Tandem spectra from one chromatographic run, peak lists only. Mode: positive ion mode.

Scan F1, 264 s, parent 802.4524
 ProductMz     RA (%)
    87.043         11
    89.059         27
   102.067          7
   117.090          8
   131.069          8
   133.086         93
   146.092         10
   155.097         17
   161.118          6
   166.090          4
   168.108          4
   175.100          7
   177.111         65
   178.115          6
   188.105          4
   199.125         25
   210.117          6
   219.120          6
   221.138         32
   243.149         16
   265.163         22
   309.191          7
   397.237          5
   441.267          6
   799.448          4
   800.487          4
   802.455        100

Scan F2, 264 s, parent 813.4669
 ProductMz     RA (%)
    87.044         10
    89.059         51
   117.093          5
   131.071          7
   133.085        100
   134.090          6
   144.076         28
   166.091         43
   175.097         10
   177.111         58
   188.103         28
   209.106          5
   210.116         37
   219.122          9
   221.138         12
   223.123          6
   232.129         37
   254.142         33
   255.149          7
   265.159         10
   276.157         14
   298.165          6
   320.181          5
   353.216          6
   569.313          6
   810.445          7
   811.497          6
   813.476         10

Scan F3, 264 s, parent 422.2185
 ProductMz     RA (%)
    73.029         31
    80.054         17
    89.059         67
   102.067         21
   133.085        100
   137.061         32
   139.050         24
   144.077         28
   161.067         26
   166.087         31
   174.073         50
   177.113         48
   183.079         17
   188.100         22
   196.085         33
   218.100         37
   221.138         19
   233.073         16
   240.113         36
   249.118         17
   277.093         23
   284.136         19
   422.224         90

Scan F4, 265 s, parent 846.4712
 ProductMz     RA (%)
    87.043          2
    89.059          5
   124.081          1
   131.071          1
   133.086         13
   134.088          1
   144.077          1
   146.094          1
   155.099          2
   166.091          2
   168.107          1
   175.097          1
   177.111         11
   199.127          2
   221.139          6
   243.148          2
   254.143          1
   265.165          3
   287.175          1
   309.192          1
   353.220          1
   397.245          1
   835.492          1
   835.993          1
   843.468          3
   843.998          7
   844.503          9
   846.480        100

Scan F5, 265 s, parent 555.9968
 ProductMz     RA (%)
    73.027          4
    80.055          7
    87.044          6
    89.059         58
   102.067         22
   124.081         29
   131.069          7
   133.085        100
   134.089          7
   144.077         40
   146.094         16
   155.099         12
   166.089         31
   168.107          5
   177.112         56
   188.103         19
   190.120          4
   199.125          5
   210.116          8
   221.139         16
   232.130          6
   265.165          4
   349.183          6
   393.210          8
   437.236          7
   481.262          5
   525.289          5

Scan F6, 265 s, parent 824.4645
 ProductMz     RA (%)
    87.044         11
    89.059         25
   131.069         11
   133.086         70
   134.092          5
   146.094          7
   155.099         13
   161.115          6
   175.095          6
   177.112         43
   190.122          8
   199.127          8
   219.122          7
   221.139         31
   243.151         18
   254.143          8
   265.164         18
   287.179          5
   309.187          9
   353.215          7
   397.239          9
   441.273          6
   485.297          7
   503.320          5
   821.990          7
   822.312          4
   822.495          4
   824.465        100

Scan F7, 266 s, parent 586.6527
 ProductMz     RA (%)
    89.059          4
   102.067          1
   124.081          1
   133.086          6
   144.077          3
   146.093          1
   155.099          1
   166.090          3
   177.112          4
   188.103          2
   210.116          1
   221.139          1
   232.129          1
   254.143          1
   584.653         14
   584.989         12
   586.659        100

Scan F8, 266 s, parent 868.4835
 ProductMz     RA (%)
    87.043          1
    89.059          5
   117.090          2
   124.081          1
   131.070          2
   133.086         15
   134.089          1
   155.100          1
   166.089          1
   177.113          6
   199.125          2
   219.122          1
   221.139          5
   232.131          1
   243.151          2
   254.143          1
   265.165          3
   276.153          1
   309.187          1
   353.218          1
   466.149          1
   577.173          1
   857.511          1
   858.000          1
   865.485          3
   866.012          7
   866.517          7
   868.495        100

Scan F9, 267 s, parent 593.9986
 ProductMz     RA (%)
    89.059         56
   124.080          8
   133.086        100
   144.077         87
   166.090         86
   175.090          9
   177.112         69
   188.103         64
   191.768         10
   210.116         49
   221.137         27
   232.129         45
   235.793         11
   254.143         36
   265.161          8
   276.156         14

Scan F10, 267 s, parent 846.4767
 ProductMz     RA (%)
    87.043          5
    89.059         18
    90.062          4
   117.088          7
   131.071          8
   133.086         64
   146.092          4
   155.102         10
   168.106          6
   177.111         42
   188.100          4
   199.125         12
   221.138         29
   234.147          4
   243.152         12
   254.145          7
   265.166         15
   287.179          5
   309.189          6
   371.228          4
   441.263          7
   459.276          4
   465.272          4
   485.290          5
   618.397          4
   837.503          6
   843.993          7
   846.481        100

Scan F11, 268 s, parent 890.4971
 ProductMz     RA (%)
    87.044          3
    89.060          7
   117.089          1
   124.081          2
   133.085         19
   134.089          1
   144.076          2
   155.099          2
   159.102          1
   166.090          2
   175.096          2
   177.111         14
   199.125          6
   219.121          2
   221.138          7
   243.152          4
   265.163          6
   309.188          4
   327.202          1
   353.216          3
   397.240          3
   441.273          2
   485.295          1
   591.348          2
   887.496          3
   888.027         10
   888.538          6
   890.506        100

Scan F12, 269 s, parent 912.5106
 ProductMz     RA (%)
    87.042          3
    89.058         10
   117.088          3
   124.078          2
   131.066          2
   133.084         27
   155.096          2
   175.095          4
   177.110         18
   199.121          4
   219.120          3
   221.134         11
   243.151          3
   254.138          2
   265.158          3
   283.171          1
   287.177          2
   307.170          2
   309.186          4
   353.212          1
   354.212          1
   441.260          2
   485.298          2
   661.397          2
   909.496          4
   910.026          7
   910.526         12
   912.505        100

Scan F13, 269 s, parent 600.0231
 ProductMz     RA (%)
    73.027          6
    80.053          6
    87.042          9
    89.058         57
   102.065         19
   124.078         25
   131.068          6
   133.083        100
   134.087          6
   144.074         45
   146.091         14
   155.096         13
   166.087         32
   168.105          7
   177.109         55
   178.113          7
   188.100         26
   199.121          7
   210.113         11
   221.135         21
   232.126         12
   254.139          5
   265.160          6
   309.185          5
   393.204          8
   437.227          6
   481.255          5
   525.283          5

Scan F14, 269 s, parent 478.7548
 ProductMz     RA (%)
    73.027          5
    80.052          4
    89.058         26
   102.066          8
   124.077          9
   133.084         40
   144.074         14
   146.092          5
   166.087         12
   177.109         20
   188.100          6
   196.083          4
   210.113          4
   221.136          6
   393.203          4
   437.228          4
   475.744         10
   475.996         10
   476.248         11
   477.249         96
   478.753        100

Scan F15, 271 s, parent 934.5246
 ProductMz     RA (%)
    89.055         60
   131.063         13
   133.080        100
   159.093         11
   168.100         12
   175.091         20
   177.103         59
   178.115          8
   188.097         10
   199.114         16
   219.109         12
   221.128         31
   243.141         43
   265.158         18
   309.180         31
   353.201         25
   397.224         12
   398.228          9
   421.083          8
   441.251         12
   529.307          9
   573.327         10
   635.350          9
   703.390          9
   923.507         10
   932.005         26
   932.520         32
   933.015         15

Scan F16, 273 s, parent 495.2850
 ProductMz     RA (%)
    73.024         11
    80.049         14
    87.038          9
    89.054         69
   102.061         32
   117.083          5
   124.073         32
   131.061          4
   133.077        100
   134.081          6
   137.054          4
   144.067         26
   146.085         17
   155.089          9
   166.079         16
   168.096         10
   177.100         47
   188.090          9
   210.103          5
   221.124         12
   349.161          4
   393.186          9
   437.209          6
   481.233          7

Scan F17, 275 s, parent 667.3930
 ProductMz     RA (%)
    80.051          6
    87.040          8
    89.055         39
   102.063         18
   117.086          6
   124.075         27
   131.064          9
   133.080        100
   134.083          5
   144.070          8
   146.087         20
   155.092         28
   166.082          7
   168.100          9
   175.088          7
   177.104         66
   188.095          8
   199.116         16
   210.107          5
   221.129         23
   232.119          5
   243.141          6
   265.153          8

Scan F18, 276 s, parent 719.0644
 ProductMz     RA (%)
    87.042          2
    89.057          7
   102.065          1
   117.088          1
   124.078          2
   133.082         15
   144.073          5
   146.090          2
   155.095          2
   166.086          7
   168.104          1
   175.091          1
   177.107          9
   188.099          6
   199.120          2
   210.111          4
   221.133          4
   232.124          3
   235.788          1
   243.142          1
   254.136          3
   265.158          1
   276.149          1
   309.183          1
   716.717          8
   717.052         10
   717.390          8
   719.055        100

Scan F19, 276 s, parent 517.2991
 ProductMz     RA (%)
    73.027         15
    80.052         17
    87.042          9
    89.057         73
   102.064         49
   117.087          6
   124.078         39
   131.066          6
   133.083        100
   134.086          5
   144.073         32
   146.090         20
   155.095         16
   166.085         29
   168.102          8
   175.090          9
   177.108         59
   178.109          7
   188.098         15
   199.120          5
   210.111          9
   221.134         14
   232.122          8
   254.135          4
   349.173          5
   393.200          5
   437.225          8
   481.256          5

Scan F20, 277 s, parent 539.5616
 ProductMz     RA (%)
    73.027         11
    80.053         14
    87.042          9
    89.058         62
   102.066         33
   117.089          5
   124.078         38
   131.067          6
   133.083        100
   134.087          5
   144.074         25
   146.091         16
   155.096         12
   166.087         19
   168.104          6
   175.091          5
   177.109         49
   178.114          5
   188.100         14
   190.116          4
   210.112          6
   221.135         14
   232.126          5
   349.178          4
   393.203          5
   437.229          5
   481.254          5
   525.281          4

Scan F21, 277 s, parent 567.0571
 ProductMz     RA (%)
    89.058          5
   102.065          1
   124.078          2
   133.084          7
   144.074          4
   146.091          1
   166.087          4
   177.109          4
   188.100          3
   210.113          2
   221.135          1
   232.125          2
   254.138          1
   559.790          1
   560.039          1
   563.797          2
   564.049          2
   564.297          2
   565.301         21
   565.552         23
   567.056        100

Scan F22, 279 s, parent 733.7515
 ProductMz     RA (%)
    87.043          9
    89.058         49
   102.066         11
   117.089         10
   124.078         35
   131.069          8
   133.083        100
   134.087          7
   144.075         22
   146.091         14
   155.096         18
   166.087         43
   168.103          8
   175.094          8
   177.109         56
   188.102         57
   199.121         20
   210.113         24
   221.134         30
   232.124         16
   254.138         15
   255.145          6
   276.154          6
   435.215          6
   481.266          7
   589.296          5
   731.399          7
   732.066          8

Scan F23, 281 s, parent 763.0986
 ProductMz     RA (%)
    87.040         10
    89.055         32
   102.062         15
   117.084          7
   124.074         16
   131.063          7
   133.079        100
   144.069         20
   146.087          9
   155.092         11
   166.081         41
   168.097          8
   177.103         59
   188.093         37
   190.109          7
   199.115         16
   210.106         30
   219.107          8
   221.128         27
   232.119         30
   243.136          9
   254.132         14
   265.150         15
   276.143          7
   309.175          8
   437.215          6
   761.063         10
   761.395          7

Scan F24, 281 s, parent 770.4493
 ProductMz     RA (%)
    80.051          5
    87.039         13
    89.055         37
   102.062         15
   117.085         10
   124.074         21
   131.064          6
   133.079        100
   134.083          5
   144.069         10
   146.086         15
   155.091         29
   166.082         13
   168.099         10
   175.088          8
   177.103         73
   188.094         10
   190.111          7
   199.115         21
   210.106          9
   219.109          6
   221.127         35
   222.130          5
   232.118          7
   243.140         11
   254.130          5
   265.150         16
   353.201          5

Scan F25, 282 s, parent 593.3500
 ProductMz     RA (%)
    73.020          9
    80.046         12
    87.035          9
    89.050         53
   102.057         29
   117.079          5
   124.068         36
   131.057          6
   133.072        100
   134.075          9
   144.062         26
   146.078         23
   155.083         19
   166.073         26
   168.090          8
   175.076          5
   177.094         55
   178.098          4
   188.084         16
   199.105          7
   210.095         10
   221.115         16
   232.106          7
   254.117          5
   265.138          4
   437.191          6

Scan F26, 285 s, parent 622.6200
 ProductMz     RA (%)
    73.024          7
    80.050         11
    87.039         11
    89.055         49
   102.062         30
   117.084          4
   124.074         41
   131.063          6
   133.078        100
   134.082          5
   144.069         10
   146.086         22
   155.091         23
   166.081          8
   168.098         10
   175.086          5
   177.102         54
   178.106          5
   188.093          7
   199.114         10
   221.126         17
   232.117          4
   265.149          6

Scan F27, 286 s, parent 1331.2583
 ProductMz     RA (%)
   133.088         15
   177.117         11
   221.143         12
   265.172          5
   309.196         11
   353.230          9
   397.253          6
   441.281          6
   485.310          7
   529.338         10
   573.366          9
   661.413          8
   705.440          6
   723.469          5
   749.479          4
   793.497          5
   837.510          4
  1327.790         49
  1328.299        100
  1328.804         90
  1329.313         75

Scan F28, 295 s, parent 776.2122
 ProductMz     RA (%)
    80.055          5
    87.045         11
    89.060         41
   102.068         21
   117.092          9
   124.082         31
   131.072          8
   133.087        100
   134.091          7
   146.095         24
   155.101         30
   161.119          5
   168.108         19
   175.098         10
   177.115         76
   178.118          5
   190.123         11
   199.128         23
   212.136          4
   219.125          6
   221.141         38
   243.155         12
   265.168         15
   309.194          7
   353.222          5

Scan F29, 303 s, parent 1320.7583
 ProductMz     RA (%)
    89.055         16
   131.062         13
   133.077         82
   161.106         14
   175.085         23
   177.099         63
   221.123         43
   254.126         22
   265.148         29
   307.152         16
   309.175         17
   353.194         22
   397.217         25
   441.240         38
   485.261         14
   529.288         15
   571.288         13
   661.358         13
   705.391         15
   837.455         16
   881.471         16
   981.011         13
  1002.521         14
  1057.586         17
  1317.683         22
  1318.339         30
  1318.682         60
  1319.024        100

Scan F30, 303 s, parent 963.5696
 ProductMz     RA (%)
    87.038         11
    89.054         45
   117.083         17
   124.073         13
   131.062         12
   133.077        100
   146.084         17
   155.089         19
   161.106          9
   166.079         10
   168.096         17
   175.086         13
   177.101         76
   188.092          8
   190.108         15
   199.112         24
   210.102          9
   212.121         11
   219.108         11
   221.124         41
   232.114          9
   243.136         20
   254.128          8
   265.148         27
   287.160          9
   309.170         15
   353.193         11
   397.219         10

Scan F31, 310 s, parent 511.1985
 ProductMz     RA (%)
    73.028         22
    80.052         28
    87.043         21
    89.059         81
    90.061          9
   102.066         59
   124.078         58
   133.084        100
   134.087         10
   144.074         27
   146.092         27
   155.098         19
   166.088         17
   168.106         17
   175.091         12
   177.110         43
   188.102         13
   210.111         16
   221.136         10
   357.275         24
   395.221         20
   413.234         47
   414.237         11
   431.246         17
   437.230         11
   449.249          9
   493.186         35
   511.195         67

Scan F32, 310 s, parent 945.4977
 ProductMz     RA (%)
    89.059          7
   102.066          4
   124.079          4
   133.084         14
   177.110          6
   339.265          5
   357.275        100
   358.278         30
   359.281          4
   375.286         15
   376.286          4

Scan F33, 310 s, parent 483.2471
 ProductMz     RA (%)
    73.027          9
    80.054          6
    89.058         24
   102.066          4
   103.036          5
   115.075          5
   124.080          6
   133.083         17
   137.059          6
   146.094          5
   152.057          5
   162.111        100
   163.113         11
   177.113          7
   219.115          5
   322.140          5
   357.278          5
   393.207          5
   424.165          7
   425.185          9
   481.252          4

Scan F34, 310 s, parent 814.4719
 ProductMz     RA (%)
    87.042         15
    89.058         41
   102.066         18
   117.090         14
   124.079         28
   131.069         10
   133.084        100
   134.090          7
   144.076          9
   146.092         33
   155.097         24
   166.088         21
   168.105         15
   175.094         17
   177.110         78
   178.113          8
   188.101         15
   190.116          9
   199.122         16
   210.114         18
   221.136         45
   232.126          9
   243.147         14
   254.140         13
   265.164         15
   276.151          6
   309.184          8
   353.210          6

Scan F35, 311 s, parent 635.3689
 ProductMz     RA (%)
    73.027         10
    80.053         10
    87.043         11
    89.059         55
   102.067         37
   117.090          7
   124.080         40
   131.070          5
   133.085        100
   134.088          5
   144.076         16
   146.093         25
   155.098         13
   166.089         16
   168.106         12
   175.094          6
   177.111         51
   178.115          4
   188.102         14
   190.119          6
   199.124          8
   210.115          9
   221.137         19
   232.129          8
   254.142          6
   265.162          5

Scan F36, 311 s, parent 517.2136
 ProductMz     RA (%)
    73.028          8
    87.042          6
    89.059         21
   102.067          9
   124.079          4
   133.085         20
   142.938        100
   144.934          4
   174.072          5
   177.111          7
   397.270         10

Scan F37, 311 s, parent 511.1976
 ProductMz     RA (%)
    73.028         18
    80.054         12
    87.043         13
    89.059         58
   102.067         38
   111.072          6
   124.080         48
   131.068          6
   133.085        100
   137.063         10
   144.076         10
   146.092         23
   152.058          9
   155.098          6
   166.089         12
   168.106         10
   177.112         45
   188.102          9
   221.136         11
   357.276         11
   395.225         13
   413.240         12
   431.242         12
   481.259          6
   491.255          9
   493.197         28
   494.202         10
   511.200         45

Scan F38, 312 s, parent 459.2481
 ProductMz     RA (%)
    85.027          4
   103.038          4
   162.111        100
   163.115         11
   298.146         10
   316.161          5
   400.176          8

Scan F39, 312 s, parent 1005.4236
 ProductMz     RA (%)
    89.058         26
   102.066         15
   113.056          5
   117.090         10
   124.079         17
   133.086         51
   146.092         15
   166.091         11
   168.102          9
   175.091          6
   177.110         17
   199.123         10
   221.140         24
   232.128          8
   243.154          5
   262.885          7
   265.162         10
   353.214          7
   517.223          6
   529.325          5
   611.315          6
   631.151        100
   632.147         24
   633.149         10
   634.138          7
   657.388          5
   926.205          6
  1005.428         17

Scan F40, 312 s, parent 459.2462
 ProductMz     RA (%)
   103.038         11
   162.111        100
   163.116         11
   298.147          5
   400.176          7
   401.178          4

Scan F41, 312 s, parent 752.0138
 ProductMz     RA (%)
    73.027         14
    80.053         13
    87.043         11
    89.058         68
   102.066         27
   113.058          5
   115.073          5
   117.089         11
   124.079         37
   131.068          9
   133.084        100
   144.076         20
   146.092         22
   155.098         11
   166.089         14
   168.105         10
   175.093          7
   177.110         50
   188.101         13
   190.116          6
   210.113         10
   221.135         13
   232.128          6
   254.141          4
   265.159          7
   437.234          4
   701.383          5

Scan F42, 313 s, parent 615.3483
 ProductMz     RA (%)
    73.028         12
    80.053         14
    87.043         12
    89.059         61
   102.066         34
   117.090          6
   124.079         42
   131.069          9
   133.085        100
   134.088          5
   144.075         21
   146.092         22
   155.097         14
   166.089         21
   168.105         10
   175.093          5
   177.111         53
   188.101         16
   190.118          5
   199.123          8
   210.115          9
   221.136         17
   232.127         10
   254.140          7
   265.162          6
   613.168          5
   613.339         10
   613.505          5

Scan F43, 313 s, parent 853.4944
 ProductMz     RA (%)
    73.027          7
    87.044         15
    89.059         49
   102.066          6
   117.091         23
   124.081         31
   131.068         14
   133.085        100
   134.088          7
   144.075          6
   146.092         24
   161.115          8
   166.087          6
   168.108         17
   175.094         19
   177.110         69
   178.114          7
   188.101         15
   199.122         18
   201.110          7
   221.136         47
   232.126          9
   243.148         18
   254.143         12
   265.160         18
   276.156          6
   309.187         10
   529.326          6

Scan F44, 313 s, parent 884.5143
 ProductMz     RA (%)
    80.052          6
    87.042         23
    89.059         68
    90.061          7
   102.067         39
   113.058         14
   117.090         13
   124.079         34
   131.068         12
   133.084        100
   134.086         12
   144.074         17
   146.092         24
   155.094          7
   159.099          6
   161.117          7
   166.088         21
   168.104         16
   175.093          9
   177.110         60
   190.121         17
   199.128         11
   221.135         10
   232.126          7
   254.144          8
   265.165         10
   357.280          9
   374.276          6

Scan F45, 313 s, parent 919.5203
 ProductMz     RA (%)
    87.042         22
    89.059         41
   102.068         19
   113.059         16
   117.089         20
   124.080         14
   133.085         99
   134.088         12
   146.092         39
   155.097         25
   157.084         10
   161.114         16
   168.104         29
   175.093         16
   177.110        100
   188.102         21
   190.122          9
   199.124         18
   210.118         18
   219.122         10
   221.136         37
   243.150         18
   254.141         13
   265.163         19
   276.154         12
   309.189         19
   353.209         13
   397.235         11

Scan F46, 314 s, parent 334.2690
 ProductMz     RA (%)
    80.048         60
    93.067          6
   109.099          4
   165.086          6
   258.873          4
   334.270        100

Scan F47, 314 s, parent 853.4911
 ProductMz     RA (%)
    87.043         20
    89.058         66
   102.064         18
   113.056         13
   117.089         16
   124.079         15
   131.071          9
   133.084        100
   144.076         12
   146.091         27
   155.097         19
   161.114         22
   166.086         10
   168.103         17
   177.110         78
   188.101         22
   199.121         21
   210.113         25
   221.135         46
   232.125         18
   243.148         26
   245.131         10
   265.160         19
   276.149         21
   279.815         15
   309.187         13
   419.222         10
   573.353          9

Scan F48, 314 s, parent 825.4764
 ProductMz     RA (%)
    73.063          7
    87.042         13
    89.058         49
   102.066         23
   117.089         13
   124.078         26
   131.070          7
   133.084        100
   144.074          9
   146.091         35
   155.096         17
   166.087         22
   168.104         20
   175.091         12
   177.110         64
   178.114          6
   188.099         17
   190.118         11
   199.122         18
   210.113         19
   212.130         10
   221.134         31
   232.127         13
   243.149         11
   254.140         12
   265.161         17
   309.189         10
   353.215          8

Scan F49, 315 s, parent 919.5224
 ProductMz     RA (%)
    87.043          8
    89.058         41
   113.059          9
   117.089         17
   124.080          9
   131.071          8
   133.083        100
   146.093         16
   149.082         10
   155.095          9
   159.098          9
   166.088         12
   168.105          7
   175.093         16
   177.108         54
   190.119         23
   193.107          7
   199.121          7
   210.115          9
   212.133         14
   221.134         34
   237.132          9
   265.162          7
   287.176         14
   309.186         13
   353.212         11
   397.236          8
   573.348          7

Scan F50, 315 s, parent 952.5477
 ProductMz     RA (%)
    87.042          8
    89.059         52
   102.065         15
   117.089         15
   124.079         17
   131.070         19
   133.083         85
   146.093         12
   155.095         16
   161.114         11
   168.106         19
   175.095         13
   177.110        100
   188.101          9
   190.117         21
   199.121         28
   212.130         20
   219.120         10
   221.137         36
   232.128         16
   243.148         20
   265.160         21
   266.165          9
   309.188         16
   419.252          8
   485.287         10
   617.366         13
   723.428         10

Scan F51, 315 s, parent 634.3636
 ProductMz     RA (%)
    73.028          9
    80.054         10
    87.043         14
    89.059         52
   102.066         32
   113.059          4
   117.090         10
   124.079         44
   131.069         10
   133.084        100
   134.088          6
   144.075         21
   146.092         29
   155.097         13
   166.088         20
   168.106         13
   175.093          8
   177.110         62
   188.102         19
   190.119          6
   199.122          6
   210.114         13
   221.136         16
   232.128          9
   254.140          5
   265.160          5

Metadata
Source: Homo sapiens
MS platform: maXis
Preparation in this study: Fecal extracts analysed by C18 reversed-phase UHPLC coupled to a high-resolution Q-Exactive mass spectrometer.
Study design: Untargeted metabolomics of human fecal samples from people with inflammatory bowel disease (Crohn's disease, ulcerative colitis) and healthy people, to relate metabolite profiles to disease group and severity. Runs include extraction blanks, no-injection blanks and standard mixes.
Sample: clinical group: Crohn's disease; material: feces
Project: IBD Severity Part 2 Human Samples
